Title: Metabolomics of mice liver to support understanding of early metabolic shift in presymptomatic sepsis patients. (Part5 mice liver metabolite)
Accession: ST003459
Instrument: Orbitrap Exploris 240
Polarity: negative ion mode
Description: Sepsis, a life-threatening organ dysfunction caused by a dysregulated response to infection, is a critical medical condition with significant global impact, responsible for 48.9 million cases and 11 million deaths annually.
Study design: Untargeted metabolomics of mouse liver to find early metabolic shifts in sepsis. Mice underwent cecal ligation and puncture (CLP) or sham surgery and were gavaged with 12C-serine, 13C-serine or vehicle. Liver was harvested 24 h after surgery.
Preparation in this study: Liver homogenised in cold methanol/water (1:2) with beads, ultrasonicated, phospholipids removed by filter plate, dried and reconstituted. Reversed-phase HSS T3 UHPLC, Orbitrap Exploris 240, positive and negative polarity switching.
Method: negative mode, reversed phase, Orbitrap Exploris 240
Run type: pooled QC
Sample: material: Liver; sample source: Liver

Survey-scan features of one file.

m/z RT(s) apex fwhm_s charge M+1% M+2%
78.959 68 2.7e6 3 - - -
154.062 68 1.6e6 3 1 6 -
271.827 68 1.5e6 2 - - -
273.824 68 1.3e6 3 - - -
235.850 68 1.2e6 2 - - -
249.022 68 9.4e5 3 - - -
237.847 68 7.7e5 2 - - -
300.049 68 3.3e5 3 - - -
255.822 68 3.1e5 3 - - -
178.815 68 3.1e5 3 - - -
110.985 69 2.7e6 3 - - -
191.020 69 9.5e5 4 1 10 -
228.064 69 8.5e5 3 - - -
193.035 69 8.5e5 3 - - -
168.043 69 7.5e5 3 - - -
143.952 69 7.1e5 2 - - -
186.934 69 4.6e5 7 - - -
147.030 69 4.5e5 4 - - -
231.932 70 2.0e7 7 - - -
187.942 70 1.6e7 7 - - -
232.931 70 2.2e6 7 1 16 -
188.941 70 1.6e6 6 1 17 -
229.937 70 1.0e6 6 - - -
157.931 70 9.0e5 7 - - -
185.947 70 8.1e5 5 - - -
229.012 70 6.8e5 3 - - -
175.942 70 5.6e5 7 - - -
233.930 70 5.1e5 7 - - -
189.940 70 4.7e5 5 - - -
214.049 70 4.4e5 3 - - -
141.936 70 4.1e5 3 - - -
324.094 70 1.3e6 3 1 15 -
195.051 71 2.8e7 3 1 8 1
145.062 71 4.5e6 3 1 5 -
177.040 71 5.3e5 3 - - -
118.051 72 1.6e6 3 - - -
175.072 72 1.0e6 3 1 9 -
124.991 72 9.8e5 3 - - -
173.104 72 4.6e5 3 - - -
165.040 73 1.1e7 3 1 6 1
245.043 73 3.2e6 3 1 7 1
71.014 73 1.2e6 2 1 6 -
219.062 73 1.0e6 3 - - -
128.035 73 1.0e6 2 - - -
124.007 73 8.7e5 4 - - -
151.077 73 8.7e5 3 - - -
302.101 73 6.9e5 3 - - -
189.052 73 4.7e5 3 - - -
147.030 73 3.9e5 3 - - -
129.019 73 3.8e5 4 - - -
242.080 73 3.3e5 3 - - -
202.084 73 3.2e5 3 1 25 -
146.046 74 1.3e7 3 1 6 -
179.056 74 1.1e7 3 1 7 1
367.105 74 7.5e6 3 1 16 4
89.024 74 4.9e6 3 1 4 1
353.090 74 2.2e6 3 1 16 -
225.062 74 2.1e6 3 1 9 -
366.109 74 1.9e6 3 - - -
119.035 74 1.8e6 3 1 5 -
383.100 74 1.5e6 3 - - -
113.024 74 1.4e6 3 1 8 -
101.024 74 1.4e6 3 1 4 -
161.046 74 1.1e6 3 1 7 -
547.170 74 1.1e6 3 1 21 -
143.035 74 7.3e5 3 - - -
352.093 74 6.1e5 3 - - -
291.049 74 6.0e5 3 - - -
319.984 74 5.9e5 3 1 14 -
102.056 74 4.4e5 3 - - -
382.104 74 3.9e5 3 - - -
131.035 74 3.3e5 4 - - -
215.033 74 1.9e7 4 1 8 34
126.905 74 2.0e6 3 - - -
94.981 74 1.1e6 3 - - -
232.094 74 1.1e6 3 1 7 -
224.804 74 1.0e6 3 - - -
205.083 74 9.0e5 3 1 11 -
149.046 74 3.1e5 3 - - -
146.939 75 7.7e5 7 - - -
226.801 75 6.6e5 3 - - -
139.985 75 3.3e5 3 - - -
112.986 76 4.4e6 12 1 2 -
293.049 76 1.0e6 5 1 10 3
203.068 76 4.7e5 3 - - -
209.067 76 3.1e5 3 1 9 -
155.874 77 1.0e6 4 - - -
146.939 77 8.8e5 3 - - -
157.872 77 6.7e5 4 - - -
323.060 77 3.0e5 4 - - -
303.921 78 1.3e6 3 1 9 68
267.944 78 6.5e5 5 - - -
339.898 78 3.3e5 3 - - -
275.908 79 7.8e5 4 1 6 17
160.842 79 7.6e5 8 1 2 102
237.934 79 3.6e5 4 - - -
185.022 80 6.3e6 3 1 5 1
256.060 80 3.2e6 3 1 11 32
334.076 80 1.4e6 3 1 13 2
273.911 80 1.2e6 5 - - -
406.112 80 1.2e6 3 1 14 -
309.887 80 1.1e6 3 1 5 64
68.996 80 7.5e5 5 - - -
283.079 80 4.2e5 3 1 11 -
157.037 82 1.2e6 3 1 6 -
68.996 82 1.1e6 10 - - -
215.905 82 7.0e5 3 - - -
217.902 82 4.1e5 3 - - -
179.928 82 3.7e5 3 - - -
189.088 84 4.4e5 3 1 7 -
206.103 84 4.3e5 3 - - -
215.160 84 3.8e5 3 - - -
207.837 85 3.2e5 4 - - -
215.869 86 6.9e5 4 - - -
217.866 86 5.4e5 3 - - -
127.870 86 3.8e5 4 - - -
227.895 86 3.4e5 4 - - -
455.102 87 7.3e5 4 1 20 5
404.105 87 5.3e5 3 1 15 5
465.974 87 3.6e5 3 1 18 61
160.062 88 1.1e6 3 1 6 -
256.059 88 1.0e6 3 1 10 32
377.086 88 9.1e5 3 1 16 30
387.115 88 7.2e5 5 1 14 4
341.109 88 7.0e5 5 1 14 4
159.078 88 3.2e5 3 - - -
334.076 88 1.1e6 3 1 13 3
344.947 90 4.9e5 3 1 10 59
273.910 90 4.4e5 3 1 7 62
225.897 91 1.2e6 4 - - -
215.869 91 1.0e6 3 - - -
135.902 91 9.4e5 5 - - -
125.873 91 8.8e5 3 - - -
217.866 91 6.3e5 3 - - -
127.870 91 5.4e5 3 - - -
227.894 91 3.9e5 5 - - -
207.837 91 3.7e5 3 - - -
205.840 91 3.6e5 3 - - -
88.040 93 5.6e5 2 - - -
198.936 93 5.5e5 50 - - -
89.024 93 3.6e5 8 - - -
160.062 93 3.0e5 2 - - -
305.013 93 2.3e6 3 1 9 2
231.932 93 2.2e6 3 - - -
226.996 93 1.9e6 3 1 6 32
187.942 93 1.7e6 6 - - -
173.009 93 5.5e5 3 - - -
189.088 93 3.2e5 3 - - -
99.009 93 3.1e5 3 - - -
166.018 95 4.1e5 4 1 5 -
133.014 96 4.4e6 3 1 5 -
115.004 96 5.4e5 3 - - -
221.902 96 3.2e5 3 - - -
275.089 97 4.4e5 4 1 11 -
207.837 103 4.9e5 12 - - -
225.897 104 2.0e6 12 1 4 33
235.926 104 2.0e6 20 1 4 -
135.902 104 1.6e6 19 1 1 29
215.869 104 1.6e6 12 - - -
125.873 104 1.4e6 12 1 2 62
217.866 104 1.0e6 12 1 2 17
207.931 104 6.9e5 20 1 3 2
197.902 104 5.1e5 12 - - -
205.840 107 4.8e5 12 - - -
145.931 109 2.2e6 18 1 2 1
89.024 109 3.3e5 12 - - -
332.068 110 2.1e6 3 1 12 -
260.994 110 1.4e6 3 - - -
146.939 110 8.6e5 43 - - -
217.004 110 5.6e5 3 - - -
378.073 110 4.5e5 3 - - -
288.078 110 4.0e5 3 - - -
262.003 110 3.2e5 3 - - -
400.055 110 3.2e5 3 - - -
102.949 110 3.1e5 10 - - -
206.973 113 8.5e5 28 - - -
89.024 113 3.2e5 5 - - -
203.104 114 5.0e5 3 - - -
205.840 115 4.6e5 6 - - -
178.978 115 9.2e5 28 - - -
162.839 116 3.9e5 12 - - -
160.842 116 3.8e5 11 - - -
317.937 117 3.7e6 4 1 10 59
327.965 117 2.2e6 3 1 11 31
112.986 117 1.8e6 4 - - -
337.994 117 1.5e6 3 1 12 4
68.996 117 1.0e6 13 - - -
132.868 117 5.3e5 12 - - -
134.865 117 4.7e5 10 - - -
353.913 117 4.6e5 4 1 10 91
155.874 117 4.0e5 5 - - -
340.943 117 3.7e5 4 1 12 38
321.930 117 3.4e5 4 1 13 -
225.897 122 1.6e6 5 1 3 33
215.869 122 1.6e6 5 1 2 65
135.902 122 1.4e6 5 1 2 30
205.840 122 5.7e5 5 - - -
197.902 122 4.4e5 5 - - -
125.873 123 1.4e6 5 1 3 64
207.837 123 5.9e5 5 - - -
89.024 123 5.6e5 9 - - -
100.934 123 3.3e5 5 - - -
243.968 124 3.7e6 4 - - -
171.947 124 1.1e6 3 - - -
173.962 124 7.8e5 3 - - -
201.957 124 4.6e5 2 - - -
89.024 126 1.9e7 4 1 4 1
231.968 126 2.5e6 4 1 4 2
187.042 126 1.7e6 4 1 8 -
186.046 126 4.5e5 3 1 8 29
178.920 126 3.2e5 4 - - -
227.937 126 3.1e5 4 - - -
231.099 126 4.9e5 4 1 11 -
134.865 129 3.0e5 6 - - -
132.868 130 3.8e5 7 - - -
217.119 132 3.9e5 5 1 9 -
125.873 134 1.4e6 8 - - -
135.902 136 1.4e6 8 - - -
100.934 137 9.8e5 3 - - -
129.936 137 4.8e5 6 1 6 -
116.929 137 3.1e5 20 - - -
135.902 139 1.7e6 6 - - -
145.931 140 1.8e6 14 1 2 -
292.966 140 5.1e5 4 - - -
112.986 140 8.5e5 4 - - -
155.874 141 3.1e5 6 - - -
306.077 148 4.6e5 4 1 12 6
112.986 149 8.2e5 20 - - -
178.978 149 7.4e5 142 - - -
111.020 150 5.0e5 4 1 4 -
215.869 151 2.0e6 109 1 2 63
125.873 151 1.8e6 16 - - -
135.902 151 1.7e6 10 - - -
207.837 151 6.9e5 100 - - -
205.840 151 6.2e5 52 - - -
89.024 154 3.9e5 3 - - -
100.934 157 3.9e5 8 - - -
128.035 157 1.3e6 4 1 6 -
252.900 157 1.2e6 4 1 4 61
262.929 157 1.1e6 4 1 8 33
288.877 157 5.1e5 4 1 6 91
272.958 157 5.0e5 5 1 8 -
89.024 157 4.1e5 7 - - -
132.868 159 3.9e5 5 - - -
68.996 160 3.6e5 5 - - -
129.936 162 4.9e5 3 - - -
116.929 162 3.1e5 14 - - -
258.182 163 3.2e5 5 1 11 -
135.902 165 1.7e6 14 - - -
125.873 166 1.7e6 26 - - -
135.902 168 1.8e6 8 - - -
112.986 171 7.5e5 18 - - -
297.955 171 5.4e5 5 1 10 31
307.984 171 3.5e5 5 1 9 -
287.926 172 9.2e5 5 1 8 64
68.996 174 4.0e5 4 - - -
145.931 178 1.6e6 5 1 3 -
245.114 182 3.6e5 5 1 11 -
68.996 183 3.9e5 13 - - -
112.986 184 6.9e5 7 - - -
187.109 184 3.8e5 5 1 9 -
89.024 184 3.3e5 3 - - -
135.902 186 1.7e6 14 - - -
125.873 186 1.7e6 30 1 3 -
89.024 187 3.6e5 3 - - -
112.986 191 6.7e5 10 - - -
89.024 191 3.4e5 12 - - -
100.934 197 6.7e5 3 - - -
116.929 197 3.3e5 15 - - -
112.986 200 6.6e5 7 - - -
89.024 202 3.2e5 6 - - -
135.902 204 1.8e6 16 1 3 -
135.902 212 1.8e6 4 - - -
127.870 212 1.1e6 109 - - -
227.894 212 7.8e5 119 - - -
125.873 212 1.5e6 11 - - -
89.024 212 3.2e5 7 - - -
112.986 213 6.9e5 21 - - -
129.936 221 4.3e5 3 - - -
137.899 224 6.3e5 133 - - -
135.902 225 1.9e6 13 - - -
207.931 225 9.2e5 133 1 4 -
197.902 225 6.2e5 120 - - -
89.024 228 3.2e5 6 - - -
68.996 229 4.3e5 41 - - -
275.010 230 4.1e5 4 - - -
125.873 236 1.5e6 7 - - -
225.897 236 2.5e6 119 - - -
116.929 236 3.4e5 30 - - -
100.934 236 3.3e5 7 - - -
132.868 240 3.9e5 9 - - -
285.073 242 1.1e6 4 - - -
68.996 242 5.7e5 15 - - -
380.224 242 3.8e5 4 1 15 -
89.024 244 3.2e5 14 - - -
235.926 249 2.9e6 133 1 4 -
135.902 249 2.1e6 29 - - -
89.024 250 3.3e5 4 - - -
145.931 251 3.2e6 69 1 2 1
360.099 251 2.7e6 3 1 16 3
275.010 251 2.3e6 5 - - -
406.104 251 1.2e6 3 1 17 3
231.020 251 7.1e5 4 1 5 -
316.109 251 5.2e5 3 1 13 -
264.981 251 4.2e5 5 - - -
433.949 251 3.1e5 5 1 24 6
342.997 251 3.0e5 6 - - -
276.018 252 4.8e5 5 1 10 8
474.092 252 4.5e5 5 1 20 -
491.194 252 3.6e5 3 1 22 -
102.949 252 3.3e5 144 - - -
89.024 253 4.1e5 5 - - -
217.119 255 5.0e5 3 1 10 -
135.031 256 2.1e6 3 1 7 -
206.973 256 7.8e5 142 - - -
89.024 256 3.8e5 3 - - -
89.024 259 4.1e5 6 - - -
215.868 261 1.5e6 7 1 2 63
207.837 261 4.1e5 6 - - -
205.840 261 3.7e5 6 - - -
217.119 264 1.5e6 3 1 11 -
68.996 264 1.1e6 27 - - -
180.067 264 3.9e5 3 - - -
324.989 264 3.8e5 3 - - -
286.189 266 6.1e5 3 1 12 -
132.868 266 3.8e5 12 - - -
162.839 266 3.3e5 11 - - -
215.869 268 1.1e6 4 1 2 64
125.873 268 8.6e5 4 - - -
127.870 268 5.6e5 4 - - -
227.894 268 5.3e5 4 - - -
207.837 268 3.1e5 4 - - -
205.840 268 3.0e5 4 - - -
611.145 270 7.7e6 3 1 30 21
231.932 270 2.0e6 4 - - -
187.942 270 1.7e6 4 - - -
277.086 270 7.9e5 2 - - -
665.064 270 7.3e5 3 1 42 40
191.020 270 5.7e5 3 - - -
89.024 270 4.0e5 10 - - -
369.099 272 3.1e5 3 - - -
151.026 273 6.4e6 3 1 7 -
245.114 273 9.0e5 3 1 11 -
265.019 273 4.1e5 3 1 11 -
225.897 274 1.0e6 5 1 3 31
135.902 274 7.8e5 5 1 2 31
296.957 274 3.2e5 3 - - -
215.869 275 5.2e5 5 - - -
125.873 275 4.3e5 5 - - -
217.866 275 3.1e5 5 - - -
258.146 275 3.8e5 3 - - -
367.927 276 2.2e6 3 1 10 56
231.135 276 7.2e5 3 1 12 -
403.904 276 5.3e5 3 1 11 78
243.062 277 1.4e7 3 1 11 1
357.055 277 9.5e6 3 1 12 3
279.039 277 7.7e6 3 1 9 31
112.986 277 5.9e6 4 1 2 1
289.068 277 2.1e6 3 1 11 -
306.058 277 1.9e6 3 1 12 -
387.985 277 1.5e6 3 1 14 3
377.956 277 1.2e6 4 1 14 31
342.987 277 5.5e5 3 - - -
202.079 277 4.9e5 3 1 12 -
200.056 277 4.7e5 3 - - -
540.044 277 4.0e5 3 - - -
89.024 277 3.9e5 8 - - -
359.031 277 3.4e5 3 1 11 -
576.020 277 3.2e5 3 1 24 -
132.868 277 4.7e5 27 - - -
134.865 277 3.6e5 26 - - -
245.114 279 1.0e6 3 1 11 -
336.060 280 5.0e5 3 - - -
258.146 281 1.8e6 3 1 12 -
178.978 281 7.8e5 115 - - -
125.873 282 7.9e5 6 - - -
102.949 282 3.4e5 26 - - -
155.874 284 3.4e5 22 - - -
231.135 286 1.7e6 3 1 12 -
298.070 287 4.7e5 3 1 9 -
337.044 288 1.4e6 3 1 11 -
125.873 289 8.6e5 3 - - -
207.837 293 3.6e5 23 - - -
225.897 294 1.6e6 24 1 3 35
215.869 294 1.2e6 24 1 2 64
125.873 294 1.1e6 11 1 3 63
205.840 294 3.5e5 23 - - -
135.902 295 1.3e6 24 1 1 30
89.024 295 3.2e5 6 - - -
259.130 295 8.5e5 3 1 10 -
237.088 299 4.4e5 3 - - -
102.949 299 3.2e5 10 - - -
201.124 300 1.1e6 3 1 9 -
429.126 302 6.0e5 3 1 21 -
267.073 303 2.4e7 3 1 12 2
381.066 303 5.9e6 3 1 14 3
112.986 303 5.4e6 4 1 2 -
259.130 303 2.9e6 3 1 11 -
535.155 303 1.9e6 3 1 24 7
330.069 303 1.5e6 3 1 11 3
